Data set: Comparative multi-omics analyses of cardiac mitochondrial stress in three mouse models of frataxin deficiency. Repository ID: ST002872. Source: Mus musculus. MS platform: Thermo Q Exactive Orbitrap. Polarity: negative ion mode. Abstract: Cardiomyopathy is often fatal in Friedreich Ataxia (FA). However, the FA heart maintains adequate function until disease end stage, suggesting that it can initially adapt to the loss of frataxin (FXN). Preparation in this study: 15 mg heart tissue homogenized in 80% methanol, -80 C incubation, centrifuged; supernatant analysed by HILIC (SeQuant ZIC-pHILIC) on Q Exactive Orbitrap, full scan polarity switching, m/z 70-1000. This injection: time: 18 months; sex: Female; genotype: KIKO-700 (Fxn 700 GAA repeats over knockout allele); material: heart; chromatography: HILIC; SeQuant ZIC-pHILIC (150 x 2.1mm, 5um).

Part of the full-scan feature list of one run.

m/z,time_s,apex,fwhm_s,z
445.053,747,4.7e5,13,1
130.087,747,3.3e5,24,-
290.034,747,1.9e5,10,-
89.024,749,3.9e6,27,-
96.969,749,2.2e6,4,-
88.004,749,1.0e6,24,-
101.024,749,5.9e5,23,-
135.030,749,2.1e5,19,-
75.009,750,7.1e5,87,-
288.997,750,4.4e5,6,-
307.007,750,3.6e5,8,-
117.014,750,2.0e5,8,-
347.039,751,1.4e6,14,1
224.023,751,1.1e6,8,1
78.959,751,8.0e5,4,-
298.024,751,3.6e5,9,1
341.004,751,1.8e5,6,-
99.009,752,9.5e5,6,-
445.016,752,5.7e5,10,1
268.983,752,3.8e5,11,-
96.969,754,2.7e7,6,-
229.012,754,7.7e5,14,1
101.024,754,5.8e5,42,-
326.989,754,5.7e5,13,1
117.014,754,4.4e5,9,-
116.986,754,2.4e5,6,-
117.025,754,2.3e5,15,-
194.936,755,1.9e5,7,-
117.019,756,7.9e7,15,1
73.029,756,2.0e6,15,1
99.009,756,1.1e6,5,1
88.004,756,1.1e6,5,-
214.996,756,1.0e6,13,1
132.946,756,3.8e5,16,-
334.879,756,1.7e5,32,-
96.969,757,3.5e7,10,1
194.946,757,3.5e7,15,1
176.936,757,1.2e7,11,1
488.877,757,4.3e5,18,-
122.025,757,2.8e5,13,-
174.947,757,2.7e5,16,-
158.925,757,1.7e5,14,-
156.991,757,1.6e5,19,-
292.923,759,9.1e6,18,1
512.822,759,9.9e5,16,-
414.845,759,7.9e5,15,1
586.853,759,2.4e5,15,-
390.900,760,1.3e6,19,-
117.015,760,5.5e5,11,-
194.937,760,2.5e5,15,-
117.052,760,1.8e5,6,-
96.969,762,3.0e7,10,-
88.004,762,1.1e6,5,-
141.017,764,9.4e5,8,-
119.035,765,2.5e6,296,-
75.009,765,7.6e5,34,-
133.052,765,2.7e5,362,-
610.798,765,1.8e5,22,-
510.859,766,1.9e5,31,-
412.882,767,6.6e5,35,-
314.905,767,5.8e5,41,-
356.999,767,2.1e5,22,-
135.945,767,1.6e5,29,-
116.035,769,6.0e5,291,-
109.004,771,2.1e6,247,-
259.022,771,3.5e5,21,1
105.960,771,1.7e5,215,-
135.030,774,3.2e5,21,-
196.895,775,7.2e5,21,-
112.999,777,3.5e5,288,-
216.928,778,3.4e5,42,-
207.014,778,2.4e5,17,1
103.004,779,2.4e5,14,-
130.087,784,3.3e5,287,-
115.004,786,1.5e6,5,-
133.008,787,1.7e5,5,-
133.008,788,2.5e5,9,1
89.024,791,3.7e6,26,1
230.991,791,2.5e5,17,-
133.014,792,5.1e7,17,1
134.017,792,2.4e6,17,1
101.024,792,5.8e5,261,-
274.025,792,1.8e5,13,-
129.039,794,2.2e5,261,-
252.973,794,2.1e5,15,-
133.010,795,3.6e5,6,-
133.009,795,3.6e5,17,-
308.992,795,1.8e5,13,-
133.055,795,1.5e5,14,-
117.019,796,2.4e6,39,-
275.021,796,8.4e5,13,1
460.027,797,1.5e5,16,1
89.024,799,3.5e6,8,-
141.017,799,1.3e6,12,-
362.050,799,1.3e6,16,1
74.025,799,2.3e5,254,-
71.014,799,2.2e5,22,-
115.004,800,4.0e6,21,1
565.047,801,8.8e5,14,1
75.009,801,7.0e5,75,-
96.969,804,2.4e6,19,-
259.022,805,9.1e5,17,1
356.999,805,2.8e5,16,1
105.019,806,2.9e5,408,-
165.019,813,1.6e5,19,1
178.972,814,2.8e5,118,-
155.002,816,2.5e5,20,-
96.969,821,1.8e6,55,-
207.014,821,1.6e6,20,1
135.030,824,3.7e6,24,1
89.024,824,3.0e6,9,-
155.002,825,2.5e5,20,-
152.986,825,1.7e5,17,-
611.144,830,1.5e6,13,1
305.069,830,1.4e6,13,2
633.126,831,1.9e5,14,1
282.029,831,1.8e5,16,-
117.019,835,2.0e6,37,-
191.020,837,4.4e5,60,1
89.024,839,3.1e6,9,-
332.030,850,8.7e5,16,1
665.068,850,4.2e5,15,1
332.532,851,1.7e5,16,2
271.057,855,2.0e5,14,1
289.068,857,7.4e5,15,1
194.906,857,1.5e5,31,-
88.988,864,2.6e5,19,-
387.035,865,3.0e5,7,-
194.936,866,2.3e5,23,-
371.538,868,2.1e5,17,2
96.960,870,3.8e6,8,-
195.927,872,1.6e5,15,-
194.927,873,9.2e6,15,1
216.909,874,8.2e5,16,-
98.956,874,3.0e5,16,-
336.016,876,3.1e5,16,1
336.858,876,1.6e5,13,-
89.024,877,3.2e6,5,-
302.966,877,4.6e5,17,1
204.999,878,6.4e5,24,1
117.019,880,1.9e6,61,-
155.002,880,2.5e5,48,-
232.010,880,2.5e5,19,1
89.024,881,3.2e6,7,-
174.937,881,1.6e5,21,-
138.971,882,1.9e5,14,-
89.024,884,3.0e6,10,-
155.002,893,2.4e5,8,-
178.972,893,2.4e5,169,-
89.024,895,3.0e6,8,-
75.009,895,7.2e5,39,-
88.004,896,1.0e6,32,-
129.019,896,7.0e5,261,-
122.025,896,3.1e5,124,-
173.009,899,6.5e5,16,1
191.020,905,6.1e6,24,1
88.004,905,9.3e5,7,-
155.002,905,2.4e5,9,-
89.024,907,3.0e6,9,-
122.025,912,2.7e5,5,-
155.002,913,2.5e5,18,-
89.024,915,2.9e6,8,-
201.025,917,2.8e5,286,-
230.529,920,2.9e5,15,2
462.067,920,2.0e5,16,1
122.025,924,2.8e5,11,-
88.004,926,9.3e5,22,-
124.007,927,2.6e5,10,-
112.052,937,1.1e6,34,-
117.019,938,1.8e6,123,-
155.002,939,2.5e5,14,-
89.024,945,3.1e6,9,-
122.025,946,3.0e5,23,-
155.002,947,2.5e5,11,-
145.098,949,1.4e6,23,1
155.002,958,2.6e5,20,-
89.024,962,3.1e6,7,-
88.004,962,1.0e6,37,-
122.025,962,3.0e5,15,-
89.024,969,3.0e6,18,-
112.052,976,1.1e6,90,-
173.104,978,1.2e6,26,1
122.025,982,3.3e5,16,-
155.002,984,2.6e5,16,-
89.024,985,3.2e6,22,-
122.025,996,3.1e5,8,-
194.906,999,9.0e5,83,-
195.906,999,1.5e5,81,-
122.025,1003,3.2e5,7,-
155.002,1004,2.6e5,50,-
89.024,1010,3.0e6,15,-
122.025,1010,3.2e5,7,-
114.020,1023,2.8e5,261,1
89.024,1024,3.2e6,19,-
110.025,1024,3.8e5,427,-
122.025,1024,3.6e5,19,1
88.004,1026,1.1e6,68,-
112.986,1026,7.5e5,303,-
131.035,1026,3.2e5,260,-
143.035,1026,2.7e5,262,-
138.020,1026,2.4e5,725,-
116.928,1030,1.2e6,76,-
134.895,1030,8.3e5,81,-
122.025,1033,3.3e5,5,-
136.891,1033,2.6e5,81,-
89.024,1034,2.9e6,5,-
117.929,1034,1.5e5,72,-
124.040,1037,2.5e5,416,-
75.009,1038,8.3e5,145,-
88.004,1039,9.8e5,19,-
221.025,1042,5.3e5,210,-
179.014,1044,4.4e5,191,1
115.040,1048,2.6e5,355,-
89.024,1049,3.1e6,12,-
122.025,1049,3.5e5,15,-
141.017,1050,3.0e6,165,-
